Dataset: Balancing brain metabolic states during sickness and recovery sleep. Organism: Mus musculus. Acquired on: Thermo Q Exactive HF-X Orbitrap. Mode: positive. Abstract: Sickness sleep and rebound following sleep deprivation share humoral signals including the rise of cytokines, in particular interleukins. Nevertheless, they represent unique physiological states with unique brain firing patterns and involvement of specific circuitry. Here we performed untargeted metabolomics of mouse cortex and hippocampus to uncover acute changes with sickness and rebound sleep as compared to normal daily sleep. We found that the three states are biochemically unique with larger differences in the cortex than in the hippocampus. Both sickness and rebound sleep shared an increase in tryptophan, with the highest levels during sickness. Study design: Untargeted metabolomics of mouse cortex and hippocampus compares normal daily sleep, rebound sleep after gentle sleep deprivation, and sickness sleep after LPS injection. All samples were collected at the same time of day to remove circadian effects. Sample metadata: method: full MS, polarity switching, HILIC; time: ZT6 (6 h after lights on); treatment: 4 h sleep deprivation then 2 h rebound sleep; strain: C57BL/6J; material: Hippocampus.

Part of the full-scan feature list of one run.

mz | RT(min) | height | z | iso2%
143.082 | 5.59 | 1.0e6 | - | -
184.108 | 5.59 | 9.5e5 | - | -
102.066 | 5.59 | 9.0e5 | - | -
101.035 | 5.59 | 8.9e5 | - | -
129.066 | 5.59 | 7.8e5 | - | -
246.134 | 5.59 | 7.7e5 | - | -
244.119 | 5.59 | 6.7e5 | - | -
147.065 | 5.59 | 6.2e5 | - | -
198.087 | 5.59 | 4.9e5 | - | -
260.126 | 5.59 | 4.8e5 | - | -
87.055 | 5.59 | 4.7e5 | - | -
228.123 | 5.59 | 4.6e5 | - | -
208.108 | 5.59 | 4.5e5 | - | -
190.097 | 5.59 | 4.4e5 | - | -
139.050 | 5.59 | 4.3e5 | - | -
100.039 | 5.59 | 4.1e5 | - | -
251.126 | 5.59 | 4.1e5 | - | -
226.108 | 5.59 | 4.0e5 | - | -
254.123 | 5.59 | 3.8e5 | - | -
171.076 | 5.59 | 3.3e5 | - | -
231.124 | 5.59 | 3.0e5 | - | -
237.097 | 5.63 | 8.2e5 | - | -
219.086 | 5.64 | 1.4e6 | 1 | -
280.139 | 5.64 | 3.4e5 | - | -
647.458 | 5.64 | 3.0e5 | - | -
130.050 | 5.70 | 4.1e6 | - | -
129.110 | 5.70 | 5.1e5 | - | -
112.050 | 5.72 | 2.1e6 | 1 | -
122.081 | 5.72 | 2.0e6 | - | -
184.064 | 5.72 | 3.7e5 | - | -
212.099 | 5.74 | 1.0e6 | - | -
228.098 | 5.74 | 4.2e5 | - | -
190.090 | 5.76 | 5.3e5 | - | -
172.060 | 5.78 | 5.8e5 | - | -
85.028 | 5.80 | 1.1e6 | - | -
262.164 | 5.83 | 3.4e6 | 1 | -
86.096 | 5.83 | 2.7e6 | - | -
92.110 | 5.83 | 2.4e6 | - | -
162.076 | 5.85 | 2.5e6 | - | -
241.154 | 5.85 | 2.4e6 | 1 | -
127.073 | 5.85 | 2.9e5 | - | -
212.090 | 5.87 | 6.7e5 | - | -
155.107 | 5.89 | 4.0e5 | - | -
204.116 | 5.91 | 3.3e5 | - | -
118.096 | 5.91 | 3.2e5 | - | -
204.116 | 5.93 | 1.2e6 | - | -
212.089 | 5.93 | 7.8e5 | - | -
322.106 | 5.93 | 6.7e5 | - | -
132.099 | 5.93 | 3.6e5 | - | -
118.084 | 5.93 | 3.3e5 | - | -
319.115 | 5.93 | 3.0e5 | - | -
204.098 | 5.95 | 1.0e6 | 1 | -
139.112 | 5.95 | 7.1e5 | - | -
139.116 | 5.95 | 3.3e5 | - | -
204.148 | 5.97 | 1.3e6 | - | -
139.122 | 5.98 | 4.6e5 | - | -
210.079 | 5.98 | 3.4e5 | - | -
169.122 | 5.98 | 3.4e5 | - | -
370.233 | 5.98 | 3.1e5 | - | -
204.127 | 6.00 | 1.7e6 | - | -
205.121 | 6.00 | 9.6e5 | - | -
204.132 | 6.00 | 4.8e5 | - | -
714.468 | 6.00 | 3.1e5 | - | -
343.189 | 6.02 | 4.5e5 | - | -
204.136 | 6.02 | 4.1e5 | - | -
204.114 | 6.02 | 3.9e5 | - | -
204.107 | 6.02 | 3.8e5 | - | -
138.116 | 6.04 | 2.2e6 | - | -
144.102 | 6.04 | 1.1e6 | - | -
173.128 | 6.04 | 3.0e5 | - | -
85.028 | 6.06 | 3.7e6 | 1 | -
119.089 | 6.06 | 3.4e6 | 1 | -
84.044 | 6.06 | 2.2e6 | - | -
212.119 | 6.06 | 7.8e5 | - | -
139.112 | 6.06 | 6.5e5 | - | -
132.114 | 6.06 | 5.6e5 | - | -
139.132 | 6.06 | 4.7e5 | - | -
313.175 | 6.06 | 4.1e5 | - | -
130.050 | 6.08 | 3.9e6 | - | -
201.052 | 6.08 | 2.9e6 | - | -
137.046 | 6.08 | 2.0e6 | - | -
145.049 | 6.08 | 1.5e6 | - | -
144.138 | 6.08 | 6.1e5 | - | -
195.123 | 6.08 | 4.6e5 | - | -
204.146 | 6.10 | 1.5e6 | 1 | -
146.980 | 6.10 | 4.8e5 | - | -
190.107 | 6.12 | 2.8e6 | - | -
116.070 | 6.12 | 1.5e6 | - | -
339.163 | 6.12 | 5.3e5 | - | -
201.052 | 6.14 | 3.3e6 | 1 | -
212.089 | 6.14 | 8.2e5 | - | -
332.146 | 6.14 | 4.8e5 | - | -
304.115 | 6.15 | 3.2e5 | - | -
114.066 | 6.17 | 4.9e6 | - | -
101.071 | 6.17 | 3.2e6 | - | -
202.180 | 6.17 | 2.7e6 | - | -
102.066 | 6.17 | 2.6e6 | - | -
151.097 | 6.17 | 2.4e6 | - | -
154.107 | 6.17 | 2.3e6 | - | -
126.066 | 6.17 | 2.3e6 | - | -
110.071 | 6.17 | 2.3e6 | - | -
101.060 | 6.17 | 1.8e6 | - | -
195.088 | 6.17 | 1.8e6 | - | -
84.056 | 6.17 | 1.7e6 | - | -
176.113 | 6.17 | 1.6e6 | - | -
113.071 | 6.17 | 1.4e6 | - | -
83.060 | 6.17 | 1.4e6 | - | -
176.093 | 6.17 | 1.2e6 | - | -
206.103 | 6.17 | 1.1e6 | - | -
99.055 | 6.17 | 1.0e6 | - | -
119.070 | 6.17 | 1.0e6 | - | -
180.088 | 6.17 | 9.5e5 | - | -
129.066 | 6.17 | 9.0e5 | - | -
166.086 | 6.17 | 8.9e5 | - | -
95.060 | 6.17 | 8.6e5 | - | -
111.055 | 6.17 | 8.4e5 | - | -
164.081 | 6.17 | 7.6e5 | - | -
164.093 | 6.17 | 7.5e5 | - | -
83.049 | 6.17 | 7.1e5 | - | -
125.082 | 6.17 | 6.9e5 | - | -
132.100 | 6.17 | 6.7e5 | - | -
89.071 | 6.17 | 6.5e5 | - | -
212.113 | 6.17 | 5.7e5 | - | -
192.087 | 6.17 | 5.1e5 | - | -
109.076 | 6.17 | 4.2e5 | - | -
216.123 | 6.17 | 3.7e5 | - | -
159.076 | 6.17 | 3.6e5 | - | -
215.103 | 6.17 | 3.3e5 | - | -
168.089 | 6.17 | 3.1e5 | - | -
225.134 | 6.17 | 3.1e5 | - | -
244.118 | 6.17 | 3.1e5 | - | -
246.134 | 6.17 | 3.0e5 | - | -
157.061 | 6.21 | 2.4e6 | - | -
139.050 | 6.21 | 2.0e6 | 1 | -
139.121 | 6.21 | 6.4e5 | - | -
201.087 | 6.21 | 3.4e5 | - | -
130.086 | 6.23 | 9.9e5 | - | -
124.097 | 6.25 | 2.2e6 | - | -
137.041 | 6.27 | 4.5e5 | - | -
284.294 | 6.29 | 5.0e6 | - | -
112.087 | 6.29 | 4.1e6 | - | -
125.071 | 6.29 | 3.9e6 | - | -
202.180 | 6.29 | 2.9e6 | - | -
110.071 | 6.29 | 2.4e6 | - | -
151.097 | 6.29 | 1.3e6 | - | -
83.060 | 6.29 | 1.2e6 | - | -
138.066 | 6.29 | 8.8e5 | - | -
84.056 | 6.29 | 8.1e5 | - | -
113.071 | 6.29 | 8.1e5 | - | -
137.059 | 6.29 | 7.8e5 | - | -
125.082 | 6.29 | 7.6e5 | - | -
137.043 | 6.29 | 7.4e5 | - | -
760.584 | 6.29 | 7.3e5 | 1 | -
95.060 | 6.29 | 6.0e5 | - | -
164.093 | 6.29 | 5.7e5 | - | -
104.107 | 6.29 | 4.3e5 | - | -
109.076 | 6.29 | 4.2e5 | - | -
174.149 | 6.29 | 3.5e5 | - | -
138.055 | 6.29 | 3.2e5 | - | -
210.133 | 6.30 | 2.2e6 | - | -
537.168 | 6.30 | 1.7e6 | 1 | -
291.069 | 6.30 | 1.2e6 | - | -
137.058 | 6.30 | 1.1e6 | - | -
137.049 | 6.30 | 9.4e5 | - | -
137.034 | 6.30 | 5.9e5 | - | -
559.150 | 6.30 | 4.2e5 | - | -
270.085 | 6.30 | 3.9e5 | - | -
137.050 | 6.30 | 3.3e5 | - | -
110.035 | 6.30 | 3.0e5 | - | -
372.151 | 6.32 | 2.3e6 | 1 | -
407.199 | 6.32 | 1.9e6 | 1 | -
138.043 | 6.32 | 1.6e6 | - | -
400.182 | 6.32 | 1.3e6 | 1 | -
307.043 | 6.32 | 6.3e5 | - | -
480.175 | 6.32 | 3.1e5 | - | -
212.069 | 6.34 | 8.0e5 | - | -
139.122 | 6.34 | 4.2e5 | - | -
350.206 | 6.34 | 4.1e5 | - | -
132.104 | 6.34 | 3.4e5 | - | -
214.091 | 6.36 | 5.8e6 | 1 | -
175.071 | 6.36 | 1.3e6 | 1 | -
138.055 | 6.36 | 1.3e6 | - | -
144.982 | 6.36 | 1.1e6 | - | -
212.119 | 6.36 | 1.0e6 | - | -
172.116 | 6.36 | 7.3e5 | - | -
193.133 | 6.36 | 5.6e5 | - | -
139.132 | 6.36 | 5.5e5 | - | -
139.106 | 6.36 | 5.4e5 | - | -
91.107 | 6.36 | 3.9e5 | - | -
377.250 | 6.36 | 3.1e5 | - | -
212.089 | 6.38 | 9.0e5 | - | -
199.063 | 6.38 | 4.5e5 | - | -
86.096 | 6.44 | 5.3e6 | - | -
241.120 | 6.44 | 5.2e5 | - | -
156.087 | 6.46 | 4.2e5 | - | -
481.232 | 6.46 | 3.3e5 | - | -
424.152 | 6.46 | 3.2e5 | - | -
125.096 | 6.47 | 3.7e5 | - | -
284.294 | 6.49 | 2.4e6 | 1 | -
98.071 | 6.49 | 1.4e6 | - | -
212.099 | 6.49 | 1.4e6 | - | -
112.087 | 6.49 | 8.8e5 | - | -
212.102 | 6.49 | 8.5e5 | - | -
110.071 | 6.49 | 5.7e5 | - | -
113.071 | 6.49 | 3.2e5 | - | -
248.149 | 6.51 | 5.0e6 | 1 | -
135.101 | 6.51 | 3.3e6 | - | -
201.052 | 6.53 | 3.0e6 | - | -
212.089 | 6.53 | 1.1e6 | - | -
151.058 | 6.53 | 5.8e5 | - | -
350.103 | 6.53 | 4.2e5 | - | -
155.069 | 6.55 | 4.0e6 | - | -
104.053 | 6.55 | 3.0e6 | 1 | -
155.075 | 6.55 | 1.5e6 | - | -
212.070 | 6.55 | 9.3e5 | - | -
102.055 | 6.55 | 7.6e5 | - | -
223.034 | 6.55 | 5.0e5 | - | -
140.044 | 6.55 | 4.8e5 | - | -
367.159 | 6.55 | 4.2e5 | - | -
361.145 | 6.55 | 3.6e5 | - | -
109.063 | 6.57 | 4.2e6 | - | -
190.107 | 6.57 | 2.6e6 | - | -
392.148 | 6.57 | 2.1e6 | 1 | -
212.090 | 6.57 | 1.1e6 | - | -
222.125 | 6.57 | 6.9e5 | - | -
107.065 | 6.57 | 6.8e5 | - | -
212.068 | 6.57 | 5.5e5 | - | -
304.115 | 6.57 | 3.6e5 | - | -
155.069 | 6.59 | 3.7e6 | - | -
157.071 | 6.59 | 6.5e5 | - | -
150.062 | 6.59 | 5.2e5 | - | -
356.116 | 6.59 | 4.7e5 | - | -
156.089 | 6.59 | 4.0e5 | - | -
91.040 | 6.59 | 3.2e5 | - | -
201.052 | 6.61 | 3.4e6 | 1 | -
150.061 | 6.61 | 7.8e5 | 1 | 14
173.092 | 6.61 | 4.4e5 | - | -
98.071 | 6.62 | 1.2e6 | - | -
112.087 | 6.62 | 4.8e5 | - | -
352.123 | 6.62 | 3.3e5 | - | -
156.076 | 6.64 | 5.4e5 | - | -
224.113 | 6.66 | 5.4e6 | 1 | -
135.102 | 6.66 | 3.0e6 | - | -
122.081 | 6.66 | 2.3e6 | 1 | -
139.050 | 6.66 | 2.2e6 | - | -
234.077 | 6.66 | 2.1e6 | - | -
190.107 | 6.68 | 4.7e6 | 1 | -
206.102 | 6.68 | 1.0e6 | - | -
315.158 | 6.68 | 7.7e5 | 1 | -
250.051 | 6.68 | 5.7e5 | - | -
194.048 | 6.68 | 3.8e5 | - | -
141.147 | 6.70 | 3.5e5 | - | -
125.071 | 6.72 | 2.9e6 | - | -
195.123 | 6.72 | 3.7e5 | - | -
140.143 | 6.76 | 4.0e6 | - | -
155.010 | 6.76 | 7.1e5 | - | -
158.045 | 6.76 | 5.3e5 | - | -
122.081 | 6.78 | 2.3e6 | - | -
175.071 | 6.78 | 1.2e6 | - | -
119.085 | 6.78 | 3.1e5 | - | -
491.253 | 6.79 | 4.3e6 | 1 | 5
261.144 | 6.79 | 8.4e5 | - | -
245.161 | 6.81 | 9.5e5 | - | -
190.050 | 6.81 | 5.3e5 | - | -
247.128 | 6.81 | 3.9e5 | - | -
391.960 | 6.81 | 2.9e5 | - | -
135.102 | 6.83 | 3.1e6 | - | -
455.180 | 6.83 | 5.4e5 | - | -
313.983 | 6.89 | 1.1e6 | 1 | -
146.060 | 6.89 | 1.0e6 | - | -
144.081 | 6.89 | 6.6e5 | - | -
118.065 | 6.89 | 6.1e5 | - | -
159.092 | 6.89 | 5.4e5 | - | -
227.079 | 6.89 | 4.7e5 | - | -
144.065 | 6.89 | 4.6e5 | - | -
215.094 | 6.89 | 4.4e5 | - | -
204.087 | 6.91 | 4.6e6 | 1 | 3
186.076 | 6.91 | 1.7e6 | 1 | -
222.097 | 6.91 | 1.3e6 | 1 | -
126.055 | 6.91 | 7.3e5 | - | -
295.129 | 6.91 | 3.9e5 | - | -
132.081 | 6.91 | 3.6e5 | - | -
245.077 | 6.94 | 3.2e6 | 1 | -
209.056 | 6.94 | 9.7e5 | - | -
100.039 | 6.94 | 3.1e5 | - | -
284.294 | 6.96 | 1.6e6 | - | -
125.036 | 6.96 | 8.1e5 | - | -
218.113 | 6.96 | 3.3e5 | - | -
312.986 | 6.96 | 3.0e5 | - | -
125.071 | 6.98 | 2.7e6 | - | -
155.045 | 6.98 | 5.1e5 | - | -
212.118 | 7.00 | 7.2e5 | - | -
132.102 | 7.02 | 1.8e6 | - | -
212.090 | 7.02 | 1.3e6 | - | -
148.097 | 7.02 | 1.1e6 | - | -
206.103 | 7.02 | 3.1e5 | - | -
204.123 | 7.04 | 1.2e6 | - | -
137.046 | 7.04 | 5.6e5 | - | -
228.071 | 7.04 | 5.4e5 | - | -
215.094 | 7.04 | 4.3e5 | - | -
98.071 | 7.04 | 3.0e5 | - | -
174.160 | 7.04 | 2.9e5 | - | -
204.053 | 7.06 | 5.8e5 | - | -
161.096 | 7.06 | 3.5e5 | - | -
97.005 | 7.06 | 3.2e5 | - | -
152.057 | 7.08 | 1.1e6 | - | -
176.128 | 7.08 | 3.1e5 | - | -
235.092 | 7.08 | 3.0e5 | - | -
208.045 | 7.10 | 5.5e5 | - | -
198.097 | 7.10 | 3.9e5 | - | -
319.113 | 7.11 | 1.5e6 | 1 | -
212.122 | 7.11 | 6.1e5 | - | -
135.101 | 7.13 | 3.0e6 | - | -
212.070 | 7.13 | 1.1e6 | 1 | -
203.139 | 7.13 | 8.3e5 | - | -
196.080 | 7.13 | 4.7e5 | - | -
212.113 | 7.13 | 3.1e5 | - | -
166.072 | 7.15 | 9.8e5 | - | -
84.081 | 7.15 | 9.3e5 | - | -
212.103 | 7.15 | 5.6e5 | - | -
367.143 | 7.15 | 3.8e5 | - | -
104.107 | 7.15 | 3.3e5 | - | -
98.071 | 7.17 | 9.6e5 | - | -
183.043 | 7.17 | 8.4e5 | - | -
131.089 | 7.17 | 6.5e5 | - | -
112.087 | 7.17 | 5.9e5 | - | -
241.179 | 7.17 | 4.2e5 | - | -
110.071 | 7.17 | 4.1e5 | - | -
140.068 | 7.17 | 3.3e5 | - | -
134.045 | 7.17 | 3.0e5 | - | -
244.094 | 7.19 | 3.2e6 | - | -
133.061 | 7.19 | 1.4e6 | - | -
123.097 | 7.19 | 1.2e6 | - | -
212.120 | 7.19 | 1.1e6 | - | -
254.080 | 7.19 | 7.7e5 | - | -
99.044 | 7.19 | 3.4e5 | - | -
235.165 | 7.19 | 3.3e5 | - | -
194.102 | 7.21 | 2.3e6 | - | -
160.097 | 7.21 | 1.9e6 | 1 | -
153.076 | 7.21 | 6.4e5 | - | -
118.089 | 7.21 | 5.2e5 | - | -
115.050 | 7.21 | 5.1e5 | - | -
170.102 | 7.21 | 4.2e5 | - | -
126.066 | 7.21 | 4.1e5 | - | -
118.076 | 7.21 | 4.1e5 | - | -
340.047 | 7.21 | 3.5e5 | - | -
135.065 | 7.21 | 3.0e5 | - | -
210.061 | 7.23 | 2.4e6 | - | -
713.066 | 7.23 | 2.3e6 | 1 | -
717.060 | 7.23 | 9.6e5 | - | -
274.075 | 7.23 | 4.3e5 | - | -
198.953 | 7.23 | 3.9e5 | - | -
258.108 | 7.23 | 3.8e5 | - | -
378.132 | 7.23 | 3.3e5 | - | -
711.069 | 7.25 | 2.0e6 | - | -
335.110 | 7.25 | 1.2e6 | 1 | -
709.072 | 7.25 | 8.9e5 | - | -
75.075 | 7.25 | 8.1e5 | - | -
70.065 | 7.26 | 2.2e6 | - | -
162.076 | 7.26 | 9.4e5 | - | -
719.057 | 7.26 | 4.4e5 | - | -
282.146 | 7.28 | 2.4e6 | 1 | -
715.063 | 7.30 | 1.8e6 | 1 | -
157.024 | 7.30 | 5.0e5 | - | -
338.050 | 7.30 | 4.7e5 | - | -
177.043 | 7.30 | 4.0e5 | - | -
712.066 | 7.30 | 3.9e5 | - | -
179.040 | 7.30 | 3.7e5 | - | -
155.010 | 7.32 | 1.8e6 | - | -
83.060 | 7.32 | 7.2e5 | - | -
240.109 | 7.34 | 8.3e5 | - | -
327.158 | 7.36 | 2.3e6 | - | -
333.172 | 7.36 | 1.4e6 | - | -
231.134 | 7.36 | 5.4e5 | - | -
194.048 | 7.36 | 3.6e5 | - | -
200.062 | 7.36 | 3.1e5 | - | -
121.087 | 7.38 | 1.5e6 | - | -
134.117 | 7.38 | 1.1e6 | - | -
237.147 | 7.38 | 9.5e5 | - | -
111.080 | 7.38 | 4.5e5 | - | -
304.248 | 7.38 | 3.7e5 | - | -
141.091 | 7.38 | 3.4e5 | - | -
243.161 | 7.38 | 3.0e5 | - | -
146.081 | 7.40 | 2.1e6 | - | -
162.112 | 7.41 | 3.7e6 | - | -
116.068 | 7.41 | 2.0e6 | - | -
198.089 | 7.41 | 1.6e6 | 1 | -
116.077 | 7.41 | 4.8e5 | - | -
231.170 | 7.43 | 3.1e6 | 1 | -
122.074 | 7.43 | 1.5e6 | - | -
122.096 | 7.43 | 6.7e5 | - | -
447.116 | 7.43 | 3.0e5 | - | -
135.101 | 7.45 | 2.8e6 | - | -
128.107 | 7.47 | 5.2e6 | - | -
124.087 | 7.47 | 4.9e6 | - | -
190.144 | 7.47 | 1.2e6 | - | -
170.092 | 7.49 | 5.8e6 | 1 | -
146.081 | 7.49 | 5.2e6 | 1 | -
164.995 | 7.49 | 4.1e5 | - | -
192.050 | 7.51 | 2.1e6 | - | -
